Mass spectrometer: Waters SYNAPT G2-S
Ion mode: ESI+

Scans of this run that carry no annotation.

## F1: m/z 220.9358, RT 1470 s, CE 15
ProductMz | 118.9451 | 127.0522 | 130.9114 | 132.8986 | 132.9065 | 133.9071 | 134.8887 | 134.8928 | 134.9145 | 135.9091 | 147.0951 | 148.9083 | 149.9020 | 150.9160 | 151.9227 | 152.9254 | 154.8929 | 155.9019 | 161.9055 | 168.9275 | 192.0742 | 218.8334
Relative intensity | 15 | 35 | 29 | 31 | 100 | 55 | 7 | 32 | 38 | 14 | 17 | 16 | 15 | 14 | 16 | 23 | 14 | 25 | 15 | 13 | 13 | 18

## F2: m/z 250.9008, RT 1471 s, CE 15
ProductMz | 133.9069 | 133.9137 | 135.1182 | 136.9355 | 142.9072 | 149.9048 | 149.9106 | 149.9169 | 150.9131 | 150.9183 | 151.9142 | 151.9210 | 153.9176 | 159.9060 | 162.9997 | 167.9157 | 178.9124 | 181.9327 | 186.9269 | 194.9108 | 200.9260 | 202.2046 | 202.8825 | 207.0923
Relative intensity | 49 | 100 | 12 | 30 | 12 | 55 | 38 | 23 | 56 | 17 | 42 | 30 | 12 | 17 | 22 | 87 | 26 | 14 | 13 | 30 | 18 | 19 | 16 | 15

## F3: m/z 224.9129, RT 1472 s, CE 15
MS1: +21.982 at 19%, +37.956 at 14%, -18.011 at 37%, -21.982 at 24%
ProductMz | 108.0776 | 123.0681 | 132.9036 | 133.0744 | 133.9140 | 134.9036 | 140.8717 | 147.9144 | 148.1587 | 148.9089 | 148.9169 | 149.9050 | 150.9146 | 151.1596 | 151.9113 | 151.9216 | 152.9038 | 161.8992 | 167.8710 | 167.9164 | 173.9303 | 187.2341 | 189.8723 | 190.9345 | 193.9952 | 196.1774 | 210.9889
Relative intensity | 21 | 12 | 66 | 17 | 17 | 17 | 11 | 14 | 11 | 14 | 15 | 100 | 48 | 12 | 11 | 11 | 15 | 17 | 21 | 90 | 25 | 14 | 12 | 35 | 23 | 13 | 31

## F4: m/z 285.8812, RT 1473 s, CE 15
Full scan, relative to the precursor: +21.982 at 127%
ProductMz | 110.9018 | 128.8762 | 132.9059 | 138.9624 | 163.8735 | 171.8539 | 172.8645 | 176.1302 | 187.8323 | 190.8720 | 192.8741 | 192.8853 | 193.9004 | 194.8722 | 201.9205 | 204.8829 | 206.0000 | 208.8873 | 209.8721 | 210.8700 | 210.8759 | 211.8760 | 212.8771 | 222.8905 | 224.9124 | 226.0820 | 227.8845 | 228.8906 | 229.0790 | 229.8589 | 232.8296 | 238.8959 | 250.8138 | 250.8921 | 250.8983 | 250.9054
Relative intensity | 5 | 5 | 5 | 3 | 3 | 6 | 3 | 7 | 4 | 5 | 3 | 5 | 5 | 8 | 4 | 4 | 3 | 6 | 100 | 6 | 22 | 9 | 9 | 7 | 5 | 6 | 12 | 4 | 4 | 4 | 4 | 3 | 4 | 3 | 11 | 5

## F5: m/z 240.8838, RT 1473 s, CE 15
ProductMz | 122.0917 | 122.9490 | 132.9044 | 135.8723 | 135.9232 | 149.9070 | 152.9021 | 153.9232 | 172.8588 | 172.8705 | 178.9149 | 180.8653 | 181.9302 | 190.9283 | 194.9777 | 198.8652 | 199.8535 | 200.8568 | 226.9151 | 228.9125
Relative intensity | 54 | 33 | 25 | 89 | 33 | 26 | 53 | 30 | 25 | 51 | 28 | 81 | 26 | 63 | 28 | 61 | 79 | 56 | 44 | 100

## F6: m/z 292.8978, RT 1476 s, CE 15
ProductMz | 116.9325 | 122.0941 | 126.9698 | 132.9023 | 153.9699 | 162.8305 | 162.9089 | 168.8698 | 187.8693 | 188.8932 | 192.8694 | 196.8727 | 198.8994 | 199.8258 | 199.9055 | 202.8700 | 209.0810 | 209.8676 | 210.8699 | 211.8646 | 211.8810 | 218.8540 | 219.0600 | 220.8522 | 223.1467 | 224.9114 | 227.8827 | 232.8076 | 232.8262 | 232.8745 | 233.8410 | 236.8721 | 237.0195 | 237.2726 | 258.8607 | 278.8647
Relative intensity | 63 | 42 | 38 | 63 | 37 | 37 | 35 | 63 | 50 | 52 | 69 | 37 | 37 | 73 | 40 | 34 | 37 | 57 | 40 | 62 | 50 | 100 | 56 | 38 | 38 | 92 | 46 | 33 | 46 | 56 | 65 | 100 | 69 | 35 | 46 | 56

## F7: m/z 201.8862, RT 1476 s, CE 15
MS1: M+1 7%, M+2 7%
ProductMz | 113.9408 | 132.9053 | 136.9855 | 137.0479 | 142.9307 | 145.9125 | 149.9161 | 166.0312 | 170.1081 | 181.0132 | 187.8824 | 188.1034
Relative intensity | 37 | 63 | 51 | 39 | 41 | 49 | 31 | 100 | 39 | 43 | 34 | 51

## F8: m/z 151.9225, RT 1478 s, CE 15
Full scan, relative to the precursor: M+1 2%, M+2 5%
ProductMz | 121.3346 | 125.9356 | 134.5712 | 140.5201 | 147.6912
Relative intensity | 38 | 100 | 63 | 30 | 39

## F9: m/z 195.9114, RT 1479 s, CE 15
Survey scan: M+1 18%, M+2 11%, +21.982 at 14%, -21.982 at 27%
ProductMz | 108.0536 | 119.0662 | 120.9521 | 132.9032 | 136.9056 | 138.9638 | 140.9596 | 141.0726 | 141.9435 | 148.0617 | 149.9058 | 167.0847 | 169.0511 | 182.9128
Relative intensity | 33 | 50 | 43 | 100 | 48 | 52 | 43 | 38 | 76 | 48 | 60 | 47 | 67 | 38

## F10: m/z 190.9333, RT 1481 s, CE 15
ProductMz | 104.9579 | 104.9622 | 107.0516 | 122.9537 | 131.0894 | 132.9031 | 132.9081 | 133.9024 | 135.0447 | 135.8905 | 142.8699 | 150.9116 | 152.9037 | 169.9256 | 170.9104 | 176.0576
Relative intensity | 26 | 14 | 33 | 13 | 28 | 100 | 13 | 27 | 77 | 13 | 14 | 46 | 44 | 13 | 14 | 36

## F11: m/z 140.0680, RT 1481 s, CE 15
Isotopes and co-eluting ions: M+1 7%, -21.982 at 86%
ProductMz | 124.8990
Relative intensity | 100

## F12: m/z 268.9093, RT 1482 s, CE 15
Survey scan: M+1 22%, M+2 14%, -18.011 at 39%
ProductMz | 113.8705 | 116.9319 | 124.9269 | 125.8757 | 132.9023 | 137.1570 | 144.9219 | 148.0408 | 148.1161 | 154.0799 | 171.8588 | 171.8643 | 180.0862 | 187.8476 | 190.9058 | 193.8840 | 198.8645 | 200.2476 | 206.8990 | 206.9051 | 207.2307 | 209.8743 | 210.8807 | 211.1327 | 211.1757 | 211.8768 | 212.8737 | 227.9993 | 231.8655 | 240.2209 | 242.0227 | 255.0910
Relative intensity | 28 | 61 | 39 | 39 | 45 | 30 | 41 | 37 | 52 | 28 | 34 | 19 | 35 | 73 | 35 | 39 | 35 | 67 | 100 | 42 | 28 | 56 | 87 | 35 | 61 | 37 | 43 | 39 | 32 | 28 | 50 | 33

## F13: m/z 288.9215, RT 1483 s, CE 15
ProductMz | 110.0678 | 111.8659 | 113.8965 | 118.9224 | 127.8647 | 127.8969 | 128.8701 | 128.8941 | 130.8751 | 140.9583 | 144.9352 | 145.8781 | 149.9082 | 160.8415 | 172.8657 | 173.8731 | 177.0665 | 182.9808 | 184.8838 | 184.9082 | 189.8444 | 198.8866 | 207.8782 | 209.8745 | 209.8807 | 211.8676 | 212.8699 | 226.8785 | 227.8837 | 229.8731 | 231.8701 | 233.0370 | 246.8483 | 247.8752 | 260.9218 | 268.8495
Relative intensity | 29 | 36 | 20 | 31 | 36 | 20 | 21 | 23 | 18 | 23 | 20 | 21 | 73 | 23 | 79 | 24 | 30 | 21 | 33 | 19 | 27 | 32 | 26 | 23 | 39 | 37 | 100 | 21 | 30 | 99 | 34 | 21 | 34 | 19 | 29 | 21

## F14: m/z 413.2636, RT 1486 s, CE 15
ProductMz | 144.9300 | 167.7918 | 170.9233 | 187.8525 | 188.8634 | 234.8463 | 237.9636 | 250.8433 | 264.7703 | 266.2235 | 286.8365 | 286.8464 | 287.7647 | 289.8099 | 291.7987 | 292.7527 | 293.7781 | 296.8502 | 302.9363 | 304.8357 | 306.7676 | 320.7653 | 327.7997 | 331.7920 | 332.8550 | 338.7500 | 339.8329 | 347.8203 | 348.8320 | 352.8484 | 354.7550 | 355.8016 | 358.7596 | 370.8394 | 399.7777 | 413.2678
Relative intensity | 97 | 62 | 59 | 46 | 62 | 72 | 49 | 62 | 49 | 49 | 49 | 56 | 49 | 49 | 100 | 51 | 59 | 67 | 72 | 74 | 56 | 62 | 64 | 49 | 54 | 69 | 56 | 79 | 51 | 79 | 59 | 97 | 100 | 69 | 49 | 90

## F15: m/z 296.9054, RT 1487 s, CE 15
ProductMz | 127.8860 | 133.9042 | 134.9407 | 137.9748 | 150.9179 | 159.1120 | 171.8528 | 171.8594 | 172.8592 | 188.1425 | 189.8709 | 191.8758 | 192.8670 | 194.8740 | 194.8825 | 194.8938 | 194.9073 | 195.8714 | 196.8093 | 206.8323 | 207.8813 | 209.8753 | 214.8304 | 214.8649 | 217.8865 | 218.8257 | 218.8948 | 227.8872 | 229.8843 | 233.8550 | 233.8641 | 234.8640 | 255.8913 | 261.8513 | 273.8908 | 278.8575
Relative intensity | 50 | 32 | 29 | 44 | 23 | 41 | 69 | 57 | 20 | 31 | 100 | 31 | 19 | 26 | 57 | 21 | 39 | 54 | 30 | 22 | 28 | 32 | 24 | 20 | 32 | 27 | 35 | 30 | 48 | 33 | 28 | 40 | 23 | 21 | 21 | 33

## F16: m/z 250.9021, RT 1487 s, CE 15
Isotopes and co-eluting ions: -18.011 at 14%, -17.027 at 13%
ProductMz | 132.9056 | 133.9150 | 134.9457 | 137.0672 | 142.8955 | 145.8673 | 149.9076 | 150.9146 | 151.9028 | 151.9176 | 158.8835 | 158.8876 | 162.8528 | 167.9155 | 168.9149 | 171.8530 | 173.8387 | 176.9001 | 177.0345 | 178.1267 | 178.9122 | 187.8262 | 194.9114 | 195.9093 | 200.9013 | 200.9151 | 200.9295
Relative intensity | 61 | 41 | 70 | 75 | 59 | 84 | 96 | 82 | 32 | 25 | 59 | 14 | 27 | 46 | 73 | 48 | 45 | 36 | 100 | 68 | 55 | 36 | 61 | 34 | 88 | 89 | 75

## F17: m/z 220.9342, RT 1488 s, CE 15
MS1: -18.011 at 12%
ProductMz | 118.9210 | 118.9772 | 119.0457 | 123.1042 | 130.0659 | 132.8944 | 132.9008 | 132.9056 | 133.9065 | 133.9129 | 134.9108 | 148.0727 | 151.8921 | 151.9192 | 151.9240 | 152.0212 | 159.9714 | 160.1161 | 168.9204 | 179.0097 | 181.1873 | 191.0049 | 193.0386
Relative intensity | 24 | 43 | 60 | 67 | 21 | 20 | 63 | 20 | 22 | 91 | 27 | 27 | 59 | 37 | 25 | 39 | 21 | 100 | 21 | 21 | 27 | 33 | 20

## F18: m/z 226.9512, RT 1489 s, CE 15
ProductMz | 126.8792 | 130.8939 | 132.9009 | 132.9055 | 134.9118 | 135.9047 | 138.8231 | 148.9175 | 149.9085 | 150.9136 | 152.9119 | 154.9129 | 156.8923 | 166.9690 | 167.8693 | 167.9174 | 169.8708 | 169.9132 | 190.8479 | 190.9347
Relative intensity | 28 | 9 | 29 | 44 | 14 | 12 | 11 | 10 | 100 | 55 | 20 | 17 | 9 | 9 | 16 | 38 | 18 | 11 | 16 | 13

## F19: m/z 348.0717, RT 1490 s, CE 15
ProductMz | 115.9066 | 136.0634 | 136.1325 | 156.8940 | 186.9236 | 192.8251 | 200.8362 | 204.8333 | 204.8385 | 215.8273 | 219.9654 | 222.8429 | 224.9110 | 228.7459 | 247.8726 | 249.8346 | 260.9078 | 265.8236 | 265.8311 | 266.8400 | 267.8408 | 268.8439 | 270.8469 | 271.8484 | 283.8386 | 284.8416 | 287.8441 | 288.1164 | 288.8495 | 289.8127 | 294.7755 | 302.6887 | 306.8470 | 307.7979 | 307.8134 | 313.7971
Relative intensity | 19 | 56 | 22 | 19 | 19 | 46 | 19 | 100 | 40 | 34 | 48 | 46 | 30 | 19 | 20 | 48 | 19 | 28 | 66 | 24 | 32 | 36 | 28 | 54 | 20 | 39 | 40 | 23 | 33 | 25 | 18 | 18 | 19 | 21 | 26 | 18

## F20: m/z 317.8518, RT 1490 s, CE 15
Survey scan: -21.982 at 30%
ProductMz | 116.9063 | 116.9311 | 132.9076 | 172.8688 | 174.0876 | 174.8824 | 180.8949 | 180.9145 | 186.8373 | 188.8742 | 189.9936 | 196.9595 | 196.9741 | 197.0345 | 197.1305 | 209.8344 | 209.8776 | 212.8250 | 212.8389 | 213.8317 | 221.8337 | 230.2789 | 232.8355 | 232.8730 | 236.8742 | 240.7249 | 240.8479 | 240.8682 | 248.3060 | 256.8577 | 258.8728 | 259.8638 | 275.0112 | 278.8502 | 279.8619 | 312.0844
Relative intensity | 39 | 41 | 50 | 52 | 33 | 76 | 37 | 52 | 41 | 33 | 100 | 35 | 72 | 100 | 57 | 33 | 43 | 33 | 33 | 43 | 50 | 50 | 87 | 39 | 67 | 41 | 39 | 37 | 52 | 43 | 41 | 35 | 48 | 57 | 48 | 48

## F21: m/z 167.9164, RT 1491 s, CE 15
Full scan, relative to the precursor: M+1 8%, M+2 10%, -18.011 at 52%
ProductMz | 135.9455 | 152.0636
Relative intensity | 28 | 100

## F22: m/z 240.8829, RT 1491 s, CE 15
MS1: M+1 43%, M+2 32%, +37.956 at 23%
ProductMz | 102.9283 | 118.9161 | 132.9040 | 133.0942 | 133.9140 | 134.9126 | 140.9625 | 149.9144 | 162.9090 | 167.0825 | 167.8740 | 168.9247 | 172.8613 | 178.9092 | 180.9088 | 182.9361 | 192.9794 | 197.1041 | 198.8753 | 206.8746
Relative intensity | 19 | 39 | 35 | 19 | 96 | 29 | 100 | 14 | 15 | 14 | 20 | 15 | 14 | 27 | 23 | 14 | 24 | 18 | 14 | 42

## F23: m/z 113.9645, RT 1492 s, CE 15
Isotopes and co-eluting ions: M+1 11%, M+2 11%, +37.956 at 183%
ProductMz | 113.7028
Relative intensity | 100

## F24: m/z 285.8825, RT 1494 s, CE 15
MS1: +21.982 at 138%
ProductMz | 121.8814 | 129.0016 | 132.9035 | 150.9104 | 156.8878 | 157.1970 | 163.8937 | 170.8632 | 171.8616 | 172.8650 | 178.8536 | 188.8717 | 190.8478 | 190.8754 | 192.8789 | 192.8847 | 192.9763 | 194.8770 | 196.9151 | 197.8246 | 199.1455 | 209.8728 | 210.1836 | 211.8596 | 211.8677 | 211.8741 | 212.8683 | 212.8736 | 218.8737 | 224.1345 | 227.8872 | 229.8742 | 241.0462 | 247.8511 | 250.9020 | 268.9122
Relative intensity | 7 | 6 | 6 | 6 | 15 | 8 | 8 | 10 | 7 | 11 | 6 | 6 | 7 | 7 | 8 | 7 | 7 | 6 | 6 | 9 | 6 | 100 | 9 | 6 | 13 | 26 | 35 | 19 | 7 | 6 | 9 | 11 | 11 | 9 | 8 | 10

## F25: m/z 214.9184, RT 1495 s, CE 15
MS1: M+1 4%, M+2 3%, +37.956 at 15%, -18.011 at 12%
ProductMz | 126.0935 | 130.9202 | 132.9023 | 133.0153 | 133.9091 | 139.8654 | 140.9203 | 146.9133 | 153.0450 | 153.9016 | 156.8872 | 156.9455 | 172.1039 | 183.0378 | 190.0630 | 198.8823
Relative intensity | 58 | 37 | 83 | 53 | 23 | 46 | 28 | 27 | 27 | 52 | 38 | 100 | 23 | 77 | 40 | 32

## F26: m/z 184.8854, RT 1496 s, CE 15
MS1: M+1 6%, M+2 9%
ProductMz | 114.1520 | 122.9189 | 122.9568 | 138.9516 | 138.9673 | 140.9687
Relative intensity | 40 | 31 | 33 | 100 | 51 | 67

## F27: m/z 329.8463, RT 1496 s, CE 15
ProductMz | 112.9203 | 116.9336 | 142.0871 | 148.0034 | 151.0501 | 158.8688 | 179.9426 | 187.8270 | 189.8344 | 190.8742 | 201.9061 | 207.8435 | 209.8743 | 217.8419 | 218.8456 | 231.8220 | 232.8307 | 232.8369 | 235.8541 | 240.8172 | 240.8732 | 245.0884 | 246.8062 | 249.8348 | 250.1535 | 251.8306 | 263.8936 | 269.8333 | 269.9055 | 270.8470 | 271.8424 | 278.8513 | 287.8448 | 287.8542 | 289.8170 | 296.8141
Relative intensity | 29 | 39 | 29 | 27 | 79 | 29 | 29 | 30 | 35 | 70 | 44 | 29 | 86 | 38 | 30 | 45 | 74 | 55 | 30 | 27 | 27 | 30 | 27 | 56 | 44 | 32 | 48 | 33 | 29 | 49 | 100 | 44 | 57 | 53 | 44 | 44

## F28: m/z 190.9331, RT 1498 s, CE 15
ProductMz | 107.0486 | 122.9516 | 122.9713 | 124.9554 | 128.9278 | 129.8597 | 130.9704 | 132.0780 | 132.9008 | 132.9066 | 133.0217 | 133.9040 | 134.9426 | 135.0043 | 135.0446 | 135.1194 | 148.9226 | 150.0204 | 150.9102 | 150.9191 | 168.9247 | 171.9333
Relative intensity | 53 | 10 | 10 | 8 | 20 | 15 | 13 | 18 | 21 | 100 | 9 | 9 | 8 | 12 | 30 | 14 | 10 | 10 | 16 | 9 | 32 | 13

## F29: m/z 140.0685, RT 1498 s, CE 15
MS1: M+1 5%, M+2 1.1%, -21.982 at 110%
ProductMz | 138.1183
Relative intensity | 100

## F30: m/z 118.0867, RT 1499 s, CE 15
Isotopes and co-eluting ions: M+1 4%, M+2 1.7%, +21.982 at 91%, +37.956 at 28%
ProductMz | 118.0826 | 118.0879
Relative intensity | 96 | 100

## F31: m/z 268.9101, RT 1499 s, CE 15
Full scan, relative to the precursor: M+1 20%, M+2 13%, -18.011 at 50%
ProductMz | 112.8970 | 132.9006 | 144.9193 | 151.8933 | 168.0041 | 168.9285 | 171.8588 | 172.8521 | 176.8982 | 184.8630 | 189.8690 | 192.8609 | 198.9272 | 209.8344 | 210.8813 | 211.0039 | 211.8739 | 212.8199 | 212.8806 | 225.8720 | 233.8242 | 236.8840
Relative intensity | 19 | 27 | 19 | 16 | 24 | 14 | 32 | 17 | 14 | 35 | 15 | 21 | 14 | 36 | 100 | 17 | 19 | 15 | 17 | 14 | 36 | 13
